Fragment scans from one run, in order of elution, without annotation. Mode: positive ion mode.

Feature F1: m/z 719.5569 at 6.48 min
135.1173;3,147.1177;3,161.1319;4,184.0733;81,185.0766;12,243.2104;3,315.1960;4,333.2057;7,351.2156;18,367.3345;3,369.3516;100,370.3562;5,383.3281;5,701.5431;6.

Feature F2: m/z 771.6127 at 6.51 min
147.1166;2,149.1320;2,161.1320;3,184.0738;6,243.2115;2,331.1917;4,332.1955;2,349.2040;7,350.2041;5,367.2094;6,367.3355;4,368.2125;5,368.3390;8,369.3513;71,370.3536;100,371.3547;3,385.2225;3,700.5276;3,718.5490;9,736.5565;23,753.5735;2,754.5656;12,758.5641;3.

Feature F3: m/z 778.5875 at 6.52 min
147.1168;1,161.1315;1,184.0739;3,273.0974;1,277.2207;1,315.1449;4,339.1940;2,357.2054;3,367.3326;2,369.3511;36,370.3537;1,375.2198;2,411.3596;1,467.3663;1,505.3535;2,579.5333;12,589.4821;2,683.4836;6,701.4982;1,707.5414;1,720.5781;1,725.5504;5,731.6002;3,743.5635;8,760.5728;2,761.5839;7,776.1002;1,778.5804;100.

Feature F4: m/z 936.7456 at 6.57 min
277.2148;4,405.2613;2,467.3680;3,483.3666;2,491.4074;3,505.3483;3,507.4017;2,521.3456;3,529.3859;3,545.3798;6,589.4793;17,627.4590;9,645.4623;3,661.5006;3,677.4913;1,759.5659;6,761.5869;5,767.6114;2,769.5907;1,777.5765;3,783.6091;6,785.6203;2,801.6210;8,865.6797;8,883.6952;24,901.7025;8,918.7358;2,936.7410;100.

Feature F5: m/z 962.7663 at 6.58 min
277.2154;2,391.2836;1,491.3718;2,493.3891;2,505.3453;2,517.4250;2,521.3373;1,529.3891;2,545.3785;2,615.4943;13,627.4595;7,645.4693;2,687.5190;2,703.4974;2,785.5850;5,787.6016;4,793.6379;2,803.6004;1,809.6214;5,811.6360;3,827.6210;3,827.6504;2,891.7004;9,909.7059;21,927.7131;5,944.6907;2,944.7374;1,962.7523;100.

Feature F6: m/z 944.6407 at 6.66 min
59.0637;2,219.1749;1,369.3464;1,468.2054;1,524.2712;1,554.4549;1,575.5053;1,615.5073;1,630.3124;1,635.4481;1,741.5558;1,756.5466;2,777.5961;2,781.6265;1,784.5959;1,791.6025;1,800.4911;11,801.4915;2,857.5598;2,873.6868;6,891.6317;1,891.7005;16,909.6642;1,909.6954;3,926.6671;2,926.7319;2,927.7033;1,944.6417;100.

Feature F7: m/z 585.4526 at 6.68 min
135.1186;5,147.1184;4,161.1319;2,175.1467;3,203.1792;2,204.1821;2,215.1861;2,369.3506;47,370.3520;100,568.4506;4.

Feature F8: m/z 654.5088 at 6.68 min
147.1180;3,161.1349;3,203.1773;4,233.1228;5,233.2303;2,243.2122;3,251.1241;3,257.2268;4,259.2393;6,269.1279;3,285.2607;3,287.2739;4,369.3510;100,371.3595;5,383.3620;6,525.1691;6,575.4404;7,581.2368;8,594.4596;3,601.4621;3,601.5162;9,619.4830;6,619.5223;17,636.4941;5,637.3076;20,637.4711;8,637.5237;6,654.5095;67.

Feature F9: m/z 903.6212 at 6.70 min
217.1603;3,219.1729;23,306.1059;4,369.3472;5,370.3535;5,468.2083;8,519.1962;11,524.2730;23,535.2870;5,560.3010;4,575.2623;6,592.2745;6,630.3235;3,631.3153;10,648.3175;4,687.3779;5,742.4480;4,760.5815;7,812.4992;7,817.5405;10,843.5718;38,859.5905;16,861.5913;13,868.6409;3,885.6382;5,886.5858;8,886.6896;4,903.6343;100.

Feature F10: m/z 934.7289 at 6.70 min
275.2000;1,277.2157;3,293.2114;6,467.3693;1,491.4065;2,519.3254;2,521.3455;2,527.3700;1,545.3811;3,587.4608;2,589.4800;15,605.4734;20,625.4423;1,643.4526;24,757.5654;1,759.5695;2,761.5854;1,765.5981;1,775.5653;16,781.5804;1,783.6147;2,799.6027;2,881.6832;22,899.6901;29,916.6893;2,917.7055;1,931.7166;1,934.7273;100.

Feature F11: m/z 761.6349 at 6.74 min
86.0981;3,125.0001;7,184.0735;100,185.0763;43,496.3397;2,497.3430;3,578.5205;2,759.1414;17.

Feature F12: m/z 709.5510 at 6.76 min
59.0620;2,149.1367;2,161.1319;2,177.1136;3,184.0714;2,185.0752;2,201.1683;2,225.1763;3,257.2353;2,259.2448;4,323.1970;6,324.1781;6,327.1987;15,328.2132;5,341.1997;7,341.2147;2,341.3359;3,367.3343;4,369.3512;56,370.3442;7,370.3665;4,383.3275;12,594.5353;3,656.5524;3,674.5275;6,691.5128;3,691.5455;9,709.5474;100.

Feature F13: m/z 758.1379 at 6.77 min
125.0000;2,184.0728;100,317.2153;2,335.2197;3,336.2206;3,369.3511;28,370.3547;38,371.3557;6,604.4749;3,686.5591;3,704.5672;7,705.5732;3.

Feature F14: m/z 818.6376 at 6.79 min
184.0732;14,760.5826;100,786.5930;2.

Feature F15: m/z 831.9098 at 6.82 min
184.0728;42,185.0768;4,649.5143;3,773.5012;3,810.5952;91,811.6008;100,812.6021;18.

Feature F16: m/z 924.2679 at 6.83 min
184.0739;2,221.0835;1,223.0647;2,266.9962;3,281.0502;4,285.0056;1,297.0808;2,341.0180;7,355.0699;24,359.0348;2,369.3493;1,371.1006;20,415.0331;1,429.0859;22,445.1171;12,503.0982;3,519.1429;3,526.3302;1,577.1214;2,579.5285;1,810.5737;1,811.6028;2,834.5918;6,836.5884;2,864.5350;2,889.1942;2,889.2305;9,924.2659;100.

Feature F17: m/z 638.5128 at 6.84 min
121.0974;1,147.1140;2,161.1313;2,189.1576;1,210.1146;4,215.1780;1,243.2124;1,247.2372;1,252.1629;1,269.1830;1,270.1740;1,271.2059;1,279.1185;2,287.2686;1,335.1769;2,369.3502;33,371.3665;1,383.3731;2,397.3801;3,453.1265;2,509.1733;2,509.1935;5,565.2408;4,578.4492;10,603.4750;1,620.5015;5,621.3037;26,638.5149;100.

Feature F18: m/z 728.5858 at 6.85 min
149.1335;2,161.1327;3,215.1756;2,264.2680;21,282.2802;3,284.2853;2,291.2043;2,307.1883;5,325.1993;4,343.2126;6,367.3373;6,369.3488;76,383.3288;5,518.5333;2,530.5293;7,532.5438;2,548.5383;33,566.5400;4,587.5389;6,675.5189;4,693.5187;4,693.5546;7,710.5869;77,711.5100;2,711.5488;3,711.5707;5,728.5857;100.

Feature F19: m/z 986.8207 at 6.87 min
369.3505;100,485.3968;8,502.4233;28,810.5956;6,933.7159;4,951.7185;3.

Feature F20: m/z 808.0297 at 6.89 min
184.0735;38,185.0769;4,786.5983;87,787.6002;100,788.6029;31.

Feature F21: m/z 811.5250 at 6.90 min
86.0983;3,125.0002;8,184.0733;100,184.9620;5,185.0759;41,524.3688;4,525.3729;5,808.9958;25.

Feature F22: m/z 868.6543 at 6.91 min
184.0724;10,810.5960;100,868.6475;22.

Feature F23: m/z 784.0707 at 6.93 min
125.0020;3,184.0731;100,185.0757;7,369.3512;55,370.3505;5,381.1947;7,383.3648;6,397.3825;2,748.5719;2,748.5961;3,749.5327;7,761.5881;4,762.5881;4,763.5941;4,764.6055;4,782.0828;4,784.0727;5.

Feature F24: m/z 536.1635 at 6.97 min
147.0663;6,149.0449;5,207.0319;2,221.0830;5,223.0631;3,225.0411;2,265.0202;3,267.0075;2,281.0506;66,297.0804;2,299.0607;15,324.9872;1,326.9668;8,341.0170;8,359.0263;2,415.0361;21,503.1055;29,519.1358;25,536.1635;100.

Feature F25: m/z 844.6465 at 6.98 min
184.0736;10,786.5981;100,844.6506;22.

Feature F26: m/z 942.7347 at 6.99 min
259.2047;2,277.2180;4,293.2155;2,491.3666;2,529.3882;1,573.4750;2,589.4648;2,597.4838;5,613.4791;20,615.4933;2,627.4607;18,629.4720;6,651.4631;1,735.5455;2,767.5723;2,775.5668;2,775.5856;2,783.5765;5,789.5973;2,807.6257;4,871.6713;7,889.6899;46,904.7874;2,907.6970;61,924.7000;2,924.7253;2,925.7138;3,942.7292;100.

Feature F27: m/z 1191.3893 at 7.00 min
184.0726;7,775.5948;3,786.5959;100,787.6027;25,788.6010;5,808.5779;8,809.5773;6,809.6094;3,810.5945;47,811.5987;11,812.6016;5,1191.3757;25.

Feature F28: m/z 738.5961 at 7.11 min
147.1167;2,161.1314;2,299.1995;3,317.2106;7,333.2037;2,335.2186;3,367.3340;34,369.3502;100,370.3546;12,371.3575;3,585.4658;2,667.5432;3,685.5527;28,703.5618;13,720.5660;11,721.5654;4,738.5936;53.

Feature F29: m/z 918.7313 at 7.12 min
277.2162;4,293.2120;2,369.3523;4,391.2826;5,511.4012;2,529.3923;2,534.5270;2,573.4933;5,587.4623;3,589.4773;20,601.4395;2,603.4576;3,605.4744;2,609.4504;5,627.4594;15,629.4764;4,661.5046;2,751.5801;4,759.5745;4,765.5929;4,783.6109;5,785.6315;2,847.6766;7,865.6851;29,883.6954;59,900.6772;2,901.7078;2,918.7279;100.

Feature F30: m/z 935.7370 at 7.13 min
277.2133;3,370.3598;2,391.2833;3,392.2883;3,433.1410;2,535.5315;2,549.1906;2,579.5487;2,588.4699;2,589.4705;4,590.4840;5,605.4807;2,606.4798;4,626.4445;3,638.2824;2,643.4526;3,644.4614;5,760.5755;2,776.5623;2,784.6127;2,848.6405;3,864.7044;2,882.6838;9,900.6928;14,917.7016;2,918.6414;2,918.7224;4,935.7302;100.

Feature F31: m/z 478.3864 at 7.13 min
88.1132;100,461.2867;15,478.3831;58.

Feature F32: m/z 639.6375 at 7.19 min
88.1128;54,102.1290;1,147.1255;1,252.2637;3,264.2680;6,369.3589;6,370.3397;2,370.3600;3,453.1121;2,454.2166;2,509.2006;4,509.2757;3,510.1818;5,510.2689;1,510.2797;2,510.2946;9,516.5129;4,534.5218;31,534.5486;1,552.5281;24,565.3436;6,566.2341;2,566.2607;2,566.3445;10,622.3098;36,622.4083;25,639.6378;100.

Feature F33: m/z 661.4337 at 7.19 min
369.3463;2,370.3464;1,383.3321;18,430.3784;3,437.1891;3,493.2478;11,549.3146;16,605.3679;30,643.5174;3,661.4332;100.

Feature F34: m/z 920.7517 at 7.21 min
261.2216;2,467.3725;5,489.3547;2,529.3899;6,534.5254;6,573.4845;7,589.4803;3,590.4937;3,591.4828;3,611.4631;14,628.4598;2,629.4711;10,727.5746;3,727.6046;2,729.5983;2,743.5783;5,745.5943;5,753.5986;18,755.6313;2,767.6150;32,783.6020;3,785.6252;18,849.6954;26,860.5613;15,860.6179;2,867.7000;100,885.7125;34,920.7449;96.

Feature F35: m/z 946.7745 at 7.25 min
487.3391;2,493.3853;3,529.3880;5,599.5029;4,611.4648;12,615.4957;3,617.5055;2,629.4702;5,753.5982;4,769.5965;5,771.6088;4,779.6142;17,793.6291;22,811.6399;13,875.7080;22,886.5801;2,893.7178;88,911.7258;29,928.7537;4,946.7640;100.

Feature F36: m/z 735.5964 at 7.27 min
135.1186;5,147.1196;6,161.1321;6,175.1462;5,184.0727;29,185.0733;7,243.2108;4,257.2276;6,331.1892;13,332.1942;7,348.2166;5,349.2022;17,350.2063;7,367.2021;15,367.3335;5,368.3400;4,369.3514;100,370.3540;81,383.3331;7,384.3310;13,464.3154;4,574.4868;11,699.5497;8,700.5494;32,717.5108;4,717.5559;36,718.5493;45,733.1933;6.

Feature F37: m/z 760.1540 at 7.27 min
125.0025;3,184.0730;100,185.0755;5,369.3502;5,391.2097;3,579.5267;5,743.5619;3.

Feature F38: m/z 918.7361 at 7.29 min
261.2211;2,277.2169;8,293.2093;5,467.3700;2,503.3412;2,573.4845;11,589.4762;34,605.4761;16,609.4443;3,627.4591;48,759.5768;6,767.6226;2,769.5953;3,783.6115;5,785.6205;2,801.6145;4,847.6761;3,865.6879;49,883.6980;100,918.7315;99.

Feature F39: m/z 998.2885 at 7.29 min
221.0863;1,223.0634;1,266.9969;1,281.0522;3,295.0997;1,297.0820;1,299.0630;1,341.0177;3,355.0703;14,359.0278;1,371.1003;17,415.0331;1,429.0875;11,445.1189;10,503.1040;6,519.1339;2,575.4963;1,577.1158;1,593.1409;1,725.1672;1,741.1977;1,944.7198;1,947.2063;1,963.2435;11,995.0654;1,998.2789;100.

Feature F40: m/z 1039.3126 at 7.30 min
59.0636;4,184.0721;1,369.3478;5,649.4719;2,654.3731;1,729.4097;1,761.5554;2,762.5796;2,762.6073;4,763.6112;1,788.6083;4,788.6526;1,1004.7146;1,1022.6908;1,1022.7336;2,1039.3142;100.

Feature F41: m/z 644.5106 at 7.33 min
135.1196;2,147.1154;2,241.1490;2,243.2124;3,369.3512;100,370.3548;6,383.3671;6,549.4180;3,566.4493;11,566.4715;4,567.4397;2,584.4711;8,609.4860;14,644.5171;36.

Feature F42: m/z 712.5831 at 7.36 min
147.1168;2,161.1333;2,175.1470;3,203.1829;2,291.1952;6,309.2054;4,365.3121;2,367.3358;30,369.3498;100,370.3501;3,383.3317;3,385.3383;2,635.4922;2,659.5214;3,677.5414;10,677.5698;4,694.5670;4,695.5344;2,695.5724;4,712.5812;65.

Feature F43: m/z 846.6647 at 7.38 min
184.0732;11,575.4990;4,788.6110;100,811.6187;2,828.6657;4.

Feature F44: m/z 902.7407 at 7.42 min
595.4722;10,613.4786;3,815.6315;8,849.6945;100,867.7012;14.

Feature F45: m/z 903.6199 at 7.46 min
184.0757;2,219.1740;19,307.1217;3,362.1685;3,363.1859;2,524.2685;3,525.2880;3,564.3466;4,595.4714;2,596.4717;4,632.3249;4,686.3751;3,688.3945;3,742.4370;4,743.4523;7,782.4976;2,798.5052;3,799.5136;32,814.6254;2,816.6393;7,849.7000;3,850.6967;100,868.6714;3,868.7064;11.

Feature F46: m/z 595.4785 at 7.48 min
59.0621;6,59.0664;3,59.0699;2,95.0857;1,175.1387;2,225.1645;1,226.1451;1,369.3474;11,369.3671;5,370.3503;14,535.4070;5,578.4728;3,595.4849;100.

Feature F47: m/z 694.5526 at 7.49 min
326.2333;6,369.3508;8,383.3301;4,384.3358;4,395.2826;2,397.2934;7,421.2950;13,423.3080;4,561.4880;2,575.4988;36,579.5316;66,659.5422;2,677.5267;3,694.5591;100.

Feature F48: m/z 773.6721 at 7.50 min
184.0735;100,369.3510;5,370.3557;4,755.6381;3,756.5765;5.

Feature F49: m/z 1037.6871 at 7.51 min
163.1137;7,219.1731;32,325.1797;13,369.3523;10,381.2415;13,480.2478;12,510.2575;11,550.3260;13,566.3177;14,672.3580;16,698.4020;9,728.4186;26,784.4976;20,816.4597;7,834.4640;19,872.5259;8,890.5209;27,916.5657;11,916.5939;16,917.5012;11,946.5860;37,946.6225;9,984.6390;11,1002.6589;100,1002.7242;9,1020.6294;10,1020.6733;45,1020.7254;9.

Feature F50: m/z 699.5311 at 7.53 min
59.0655;1,147.1153;2,149.1361;2,313.1873;1,331.1888;5,331.2018;2,367.3298;12,368.3406;13,369.3538;18,370.3537;14,383.3347;2,383.3602;4,384.3391;8,385.3357;2,397.3534;3,575.4916;1,576.4765;4,595.3972;1,597.4704;2,601.5169;3,646.5118;2,664.5237;2,664.5513;1,664.5733;3,681.5499;1,681.6008;2,682.5783;1,699.5301;100.

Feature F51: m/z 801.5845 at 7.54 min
184.0731;100,185.0763;27,186.0777;8,219.1757;3,370.3564;5,766.5917;4,799.0690;3,799.1086;4,801.5785;64.

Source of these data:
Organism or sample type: Rattus norvegicus
Study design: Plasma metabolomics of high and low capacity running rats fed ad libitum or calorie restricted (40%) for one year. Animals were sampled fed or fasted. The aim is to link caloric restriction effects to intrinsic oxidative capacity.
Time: 52 weeks of diet
Genotype: low capacity runner
Material: plasma
Feeding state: Fast
Treatment: ad libitum feeding
Method: reversed phase LC-QTOF
Dataset: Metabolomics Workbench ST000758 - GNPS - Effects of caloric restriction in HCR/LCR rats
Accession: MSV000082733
